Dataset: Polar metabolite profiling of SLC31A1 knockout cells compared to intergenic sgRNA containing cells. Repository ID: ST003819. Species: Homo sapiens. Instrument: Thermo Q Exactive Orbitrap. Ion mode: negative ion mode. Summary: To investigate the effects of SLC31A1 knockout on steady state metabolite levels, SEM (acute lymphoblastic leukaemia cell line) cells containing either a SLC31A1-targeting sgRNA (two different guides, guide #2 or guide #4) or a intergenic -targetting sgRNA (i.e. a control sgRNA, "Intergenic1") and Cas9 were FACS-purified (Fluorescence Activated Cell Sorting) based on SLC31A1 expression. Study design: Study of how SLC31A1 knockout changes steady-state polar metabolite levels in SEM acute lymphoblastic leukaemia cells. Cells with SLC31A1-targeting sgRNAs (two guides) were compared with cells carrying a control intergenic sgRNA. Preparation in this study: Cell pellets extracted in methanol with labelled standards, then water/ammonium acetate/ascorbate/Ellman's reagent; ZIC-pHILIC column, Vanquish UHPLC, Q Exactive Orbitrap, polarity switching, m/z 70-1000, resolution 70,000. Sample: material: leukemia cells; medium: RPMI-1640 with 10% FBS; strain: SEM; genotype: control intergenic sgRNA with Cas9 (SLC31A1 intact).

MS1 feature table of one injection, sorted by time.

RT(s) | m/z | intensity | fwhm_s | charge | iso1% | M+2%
120 | 167.038 | 2.4e5 | 7 | - | - | -
120 | 747.041 | 1.9e5 | 8 | - | - | -
120 | 301.011 | 1.4e5 | 8 | - | - | -
120 | 114.038 | 1.1e5 | 6 | - | - | -
120 | 347.187 | 1.1e5 | 15 | - | - | -
122 | 279.044 | 9.1e5 | 8 | 1 | 13 | -
122 | 329.176 | 4.2e5 | 12 | 1 | 28 | -
122 | 282.021 | 2.6e5 | 7 | - | - | -
122 | 361.166 | 2.1e5 | 15 | - | - | -
122 | 122.036 | 1.4e5 | 20 | - | - | -
122 | 362.957 | 1.4e5 | 9 | - | - | -
122 | 571.220 | 1.1e5 | 14 | - | - | -
122 | 472.979 | 1.1e5 | 9 | - | - | -
122 | 201.982 | 1.1e5 | 27 | - | - | -
122 | 173.118 | 9.9e4 | 10 | - | - | -
123 | 182.038 | 4.9e5 | 9 | - | - | -
123 | 344.027 | 4.6e5 | 9 | - | - | -
123 | 471.069 | 1.5e5 | 14 | - | - | -
123 | 117.019 | 1.3e5 | 43 | - | - | -
123 | 133.052 | 1.1e5 | 9 | - | - | -
123 | 134.036 | 1.1e5 | 10 | - | - | -
123 | 98.025 | 1.1e5 | 10 | - | - | -
123 | 141.092 | 1.1e5 | 20 | - | - | -
123 | 238.128 | 1.1e5 | 24 | - | - | -
123 | 227.129 | 9.5e4 | 6 | - | - | -
123 | 225.150 | 9.2e4 | 14 | - | - | -
124 | 214.018 | 4.8e5 | 7 | - | - | -
124 | 448.307 | 2.7e5 | 14 | 1 | 36 | -
124 | 768.035 | 1.9e5 | 8 | - | - | -
124 | 184.035 | 1.8e5 | 8 | - | - | -
124 | 181.123 | 1.2e5 | 13 | - | - | -
124 | 263.023 | 1.0e5 | 6 | - | - | -
124 | 834.627 | 8.6e4 | 21 | - | - | -
125 | 209.046 | 5.1e5 | 8 | - | - | -
125 | 463.064 | 1.3e5 | 10 | - | - | -
125 | 170.986 | 1.1e5 | 5 | - | - | -
125 | 337.021 | 1.1e5 | 7 | - | - | -
125 | 184.020 | 9.5e4 | 5 | - | - | -
126 | 197.996 | 1.1e6 | 8 | 1 | 9 | 33
126 | 154.006 | 3.8e5 | 8 | - | - | -
126 | 224.039 | 2.0e5 | 8 | - | - | -
126 | 465.018 | 1.8e5 | 8 | - | - | -
126 | 209.009 | 1.7e5 | 8 | - | - | -
126 | 275.165 | 1.5e5 | 6 | - | - | -
126 | 118.041 | 1.2e5 | 9 | - | - | -
126 | 817.989 | 1.0e5 | 6 | - | - | -
126 | 489.025 | 9.5e4 | 5 | - | - | -
126 | 389.127 | 9.3e4 | 6 | - | - | -
126 | 91.030 | 9.0e4 | 20 | - | - | -
127 | 393.981 | 1.0e6 | 10 | 1 | 17 | -
127 | 250.054 | 7.1e5 | 7 | - | - | -
127 | 116.928 | 3.5e5 | 18 | - | - | -
127 | 187.007 | 3.0e5 | 7 | - | - | -
127 | 194.906 | 2.5e5 | 9 | - | - | -
127 | 596.962 | 2.4e5 | 9 | - | - | -
127 | 289.932 | 2.3e5 | 7 | - | - | -
127 | 349.991 | 1.6e5 | 7 | - | - | -
127 | 136.040 | 1.5e5 | 10 | - | - | -
127 | 321.001 | 1.4e5 | 10 | - | - | -
127 | 199.077 | 1.2e5 | 14 | - | - | -
127 | 559.972 | 1.2e5 | 8 | - | - | -
127 | 185.118 | 1.1e5 | 21 | - | - | -
127 | 242.023 | 9.8e4 | 6 | - | - | -
129 | 195.030 | 7.2e5 | 7 | - | - | -
129 | 413.064 | 5.5e5 | 9 | 1 | 22 | -
129 | 335.041 | 3.5e5 | 8 | - | - | -
129 | 517.988 | 3.3e5 | 9 | 1 | 22 | 34
129 | 736.062 | 2.8e5 | 6 | - | - | -
129 | 375.145 | 2.7e5 | 14 | 1 | 27 | -
129 | 331.192 | 2.7e5 | 22 | 1 | 18 | -
129 | 881.063 | 1.9e5 | 7 | 1 | 56 | -
129 | 177.056 | 1.6e5 | 10 | - | - | -
129 | 213.023 | 1.5e5 | 6 | - | - | -
129 | 172.958 | 1.5e5 | 17 | - | - | -
129 | 369.074 | 9.2e4 | 8 | - | - | -
129 | 235.061 | 9.2e4 | 5 | - | - | -
129 | 159.103 | 8.5e4 | 13 | - | - | -
130 | 208.007 | 7.8e5 | 6 | - | - | -
130 | 312.055 | 6.0e5 | 8 | - | - | -
130 | 147.020 | 5.1e5 | 3 | - | - | -
130 | 178.010 | 2.3e5 | 6 | - | - | -
130 | 366.063 | 2.2e5 | 9 | - | - | -
130 | 335.223 | 2.2e5 | 15 | - | - | -
130 | 184.017 | 2.2e5 | 7 | - | - | -
130 | 268.065 | 1.8e5 | 9 | - | - | -
130 | 197.009 | 1.8e5 | 8 | - | - | -
130 | 201.113 | 1.7e5 | 9 | - | - | -
130 | 297.895 | 1.4e5 | 10 | - | - | -
130 | 258.921 | 1.2e5 | 16 | - | - | -
130 | 295.082 | 8.8e4 | 7 | - | - | -
131 | 228.160 | 5.6e5 | 7 | - | - | -
131 | 295.898 | 5.0e5 | 9 | - | - | -
131 | 322.073 | 1.4e5 | 9 | - | - | -
131 | 521.993 | 1.3e5 | 8 | - | - | -
131 | 165.056 | 9.9e4 | 7 | - | - | -
132 | 536.043 | 3.7e5 | 6 | - | - | -
132 | 577.027 | 3.2e5 | 5 | - | - | -
132 | 681.047 | 2.7e5 | 7 | - | - | -
132 | 297.062 | 2.7e5 | 7 | - | - | -
132 | 145.087 | 2.2e5 | 7 | - | - | -
